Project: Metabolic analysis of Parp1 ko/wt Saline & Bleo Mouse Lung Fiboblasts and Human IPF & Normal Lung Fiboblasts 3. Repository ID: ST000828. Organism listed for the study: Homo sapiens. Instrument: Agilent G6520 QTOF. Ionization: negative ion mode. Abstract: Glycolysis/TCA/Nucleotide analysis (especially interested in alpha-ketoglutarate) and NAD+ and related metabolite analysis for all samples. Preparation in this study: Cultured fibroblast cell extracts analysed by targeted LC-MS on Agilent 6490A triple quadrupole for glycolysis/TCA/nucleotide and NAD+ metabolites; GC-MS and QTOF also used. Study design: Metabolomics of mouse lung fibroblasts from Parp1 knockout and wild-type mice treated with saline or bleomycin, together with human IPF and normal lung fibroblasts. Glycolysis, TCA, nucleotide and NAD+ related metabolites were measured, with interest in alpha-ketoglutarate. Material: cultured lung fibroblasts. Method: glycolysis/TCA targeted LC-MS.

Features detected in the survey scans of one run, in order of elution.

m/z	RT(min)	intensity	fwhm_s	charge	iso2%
195.028	31.77	5.5e2	4	-	-
608.603	31.77	4.9e2	26	-	-
293.179	31.79	6.4e2	16	-	-
808.124	31.79	5.0e2	5	-	-
271.087	31.80	9.2e2	27	-	-
330.921	31.80	7.6e2	8	-	-
276.049	31.80	5.7e2	8	-	-
195.034	31.82	6.3e2	6	-	-
265.146	31.82	5.6e2	7	-	-
272.886	31.84	5.4e2	6	-	-
138.019	31.84	5.1e2	10	-	-
299.000	31.85	7.1e2	20	-	-
303.231	31.85	6.9e2	32	-	-
724.487	31.85	6.0e2	46	-	-
113.020	31.87	7.8e2	31	-	-
276.052	31.87	5.9e2	10	-	-
250.043	31.87	5.5e2	7	-	-
196.903	31.87	5.5e2	12	-	-
151.054	31.89	9.7e2	11	-	-
223.020	31.89	9.2e2	15	-	-
960.982	31.89	6.9e2	23	-	-
345.007	31.89	6.0e2	13	-	-
1080.011	31.89	5.6e2	134	-	-
985.009	31.89	5.2e2	6	-	-
195.810	31.90	6.3e2	36	-	-
286.103	31.90	6.1e2	38	-	-
250.977	31.92	5.0e2	9	-	-
174.954	31.93	6.5e2	18	-	-
388.127	31.93	4.9e2	15	-	-
858.980	31.97	6.2e2	16	-	-
725.521	31.97	5.2e2	9	-	-
796.016	32.00	1.0e3	41	-	-
1036.063	32.00	6.2e2	13	-	-
1177.245	32.00	5.6e2	16	-	-
142.023	32.00	5.3e2	15	-	-
201.036	32.00	5.1e2	9	-	-
117.017	32.00	4.9e2	9	-	-
265.147	32.02	1.0e3	12	-	-
357.929	32.02	9.5e2	54	-	-
192.957	32.02	5.9e2	15	-	-
469.950	32.02	5.0e2	6	-	-
137.890	32.03	1.0e3	37	-	-
423.090	32.03	8.2e2	62	-	-
185.152	32.03	6.3e2	31	-	-
196.903	32.03	5.6e2	11	-	-
225.077	32.07	7.2e2	18	-	-
112.986	32.07	6.6e2	65	-	-
293.181	32.07	6.4e2	8	-	-
277.048	32.07	5.6e2	12	-	-
249.975	32.07	5.6e2	39	-	-
298.998	32.08	8.7e2	7	-	-
150.933	32.08	8.0e2	43	-	-
316.062	32.08	6.2e2	23	-	-
969.006	32.08	5.8e2	12	-	-
192.068	32.08	5.1e2	16	-	-
305.245	32.12	7.6e2	12	-	-
1006.989	32.12	5.0e2	8	-	-
286.911	32.13	7.5e2	30	-	-
608.100	32.13	5.7e2	29	-	-
305.018	32.15	9.8e2	33	-	-
258.918	32.17	8.5e2	37	-	-
197.805	32.17	6.0e2	10	-	-
276.045	32.17	5.6e2	13	-	-
299.199	32.17	5.2e2	20	-	-
223.021	32.18	8.4e2	27	-	-
225.081	32.18	7.5e2	10	-	-
1036.064	32.18	5.7e2	10	-	-
968.992	32.20	7.3e2	10	-	-
211.063	32.20	6.7e2	81	-	-
693.967	32.23	1.0e3	14	-	-
999.014	32.23	9.8e2	107	-	-
994.030	32.23	7.3e2	6	-	-
423.092	32.23	7.0e2	20	-	-
191.014	32.23	6.3e2	12	-	-
242.216	32.23	5.5e2	15	-	-
828.992	32.27	7.4e2	17	-	-
197.808	32.27	6.6e2	14	-	-
118.968	32.27	6.2e2	14	-	-
253.215	32.28	1.0e3	8	-	-
345.085	32.28	8.4e2	7	-	-
174.954	32.28	6.3e2	21	-	-
469.940	32.28	6.0e2	14	-	-
339.028	32.28	6.0e2	12	-	-
608.602	32.28	5.7e2	11	-	-
209.069	32.30	7.7e2	18	-	-
994.015	32.30	5.8e2	6	-	-
276.049	32.32	7.2e2	18	-	-
130.088	32.32	5.8e2	11	-	-
303.234	32.33	6.2e2	8	-	-
1006.977	32.33	5.7e2	50	-	-
281.246	32.35	1.0e3	9	-	-
150.936	32.35	6.9e2	30	-	-
250.038	32.37	8.8e2	22	-	-
196.904	32.37	5.5e2	35	-	-
1036.062	32.37	4.9e2	19	-	-
978.979	32.38	8.5e2	17	-	-
176.894	32.38	8.0e2	58	-	-
183.006	32.38	5.5e2	12	-	-
330.919	32.40	6.4e2	15	-	-
293.173	32.40	6.1e2	13	-	-
250.980	32.43	5.0e2	16	-	-
265.149	32.45	6.3e2	6	-	-
258.922	32.47	8.0e2	17	-	-
271.157	32.47	6.5e2	6	-	-
599.103	32.47	6.1e2	9	-	-
994.031	32.47	6.0e2	10	-	-
999.028	32.48	6.7e2	10	-	-
257.237	32.48	4.9e2	5	-	-
968.987	32.48	4.8e2	13	-	-
115.039	32.50	6.1e2	18	-	-
177.040	32.51	8.6e2	5	-	-
174.990	32.51	7.0e2	17	-	-
325.016	32.53	1.0e3	33	-	-
1010.024	32.53	5.4e2	27	-	-
985.000	32.53	4.8e2	19	-	-
305.020	32.55	8.9e2	34	-	-
305.247	32.55	7.8e2	11	-	-
329.093	32.55	7.0e2	17	-	-
197.805	32.55	5.8e2	15	-	-
242.219	32.55	4.9e2	16	-	-
209.068	32.56	8.4e2	8	-	-
347.087	32.56	6.5e2	23	-	-
112.984	32.58	6.0e2	38	-	-
297.150	32.58	5.6e2	6	-	-
269.244	32.60	9.7e2	22	-	-
997.293	32.60	6.3e2	10	-	-
724.490	32.60	5.5e2	10	-	-
130.089	32.60	5.0e2	11	-	-
177.042	32.63	8.3e2	12	-	-
293.178	32.63	8.0e2	23	-	-
271.154	32.63	7.2e2	26	-	-
423.087	32.63	6.8e2	11	-	-
92.928	32.63	6.3e2	77	-	-
599.093	32.63	5.4e2	7	-	-
450.098	32.63	5.1e2	8	-	-
345.085	32.65	9.2e2	17	-	-
225.077	32.65	8.1e2	46	-	-
276.048	32.65	6.8e2	12	-	-
994.025	32.65	5.7e2	21	-	-
187.096	32.66	7.3e2	14	-	-
305.244	32.66	7.0e2	11	-	-
982.290	32.66	6.5e2	9	-	-
312.909	32.66	5.4e2	10	-	-
152.932	32.70	7.2e2	66	-	-
209.933	32.71	5.5e2	51	-	-
286.102	32.71	5.4e2	9	-	-
199.169	32.73	8.7e2	43	-	-
725.520	32.73	5.5e2	10	-	-
276.050	32.73	5.0e2	7	-	-
330.919	32.75	6.3e2	39	-	-
265.146	32.76	8.2e2	14	-	-
469.947	32.76	5.4e2	28	-	-
316.060	32.78	6.3e2	23	-	-
151.051	32.80	7.7e2	35	-	-
303.232	32.80	6.7e2	32	-	-
725.510	32.80	6.6e2	8	-	-
250.978	32.80	6.0e2	13	-	-
130.086	32.80	5.8e2	22	-	-
347.010	32.81	7.9e2	10	-	-
113.021	32.81	6.2e2	19	-	-
969.010	32.81	6.2e2	6	-	-
305.249	32.81	6.0e2	18	-	-
960.982	32.81	5.3e2	22	-	-
325.020	32.83	8.9e2	8	-	-
715.974	32.83	7.6e2	16	-	-
138.020	32.83	6.7e2	8	-	-
197.807	32.83	5.9e2	23	-	-
258.920	32.85	8.3e2	27	-	-
223.016	32.85	6.9e2	8	-	-
262.062	32.86	7.8e2	52	-	-
423.092	32.86	7.3e2	19	-	-
858.976	32.86	6.6e2	25	-	-
593.971	32.88	7.0e2	14	-	-
387.018	32.88	5.3e2	9	-	-
724.483	32.90	5.4e2	8	2	-
174.990	32.91	9.8e2	36	-	-
325.015	32.91	8.2e2	7	-	-
417.077	32.91	6.5e2	7	-	-
249.972	32.91	5.7e2	9	-	-
984.996	32.91	5.4e2	22	-	-
293.180	32.91	4.8e2	17	-	-
195.031	32.93	7.3e2	52	-	-
142.020	32.93	5.1e2	12	-	-
347.081	32.93	4.8e2	15	-	-
232.923	32.95	1.1e3	41	-	-
150.936	32.95	7.5e2	6	-	-
265.144	32.95	5.6e2	9	-	-
388.133	32.95	5.1e2	9	-	-
286.104	32.96	8.2e2	10	-	-
196.905	32.96	6.4e2	13	-	-
257.237	32.96	4.8e2	24	-	-
692.976	32.98	4.9e2	9	-	-
715.966	33.00	7.7e2	10	-	-
181.006	33.00	6.3e2	19	-	-
968.983	33.00	6.1e2	11	-	-
190.016	33.01	5.1e2	16	-	-
209.068	33.03	8.5e2	19	-	-
269.241	33.03	6.0e2	9	-	-
608.096	33.03	5.2e2	13	-	-
130.089	33.05	4.9e2	18	-	-
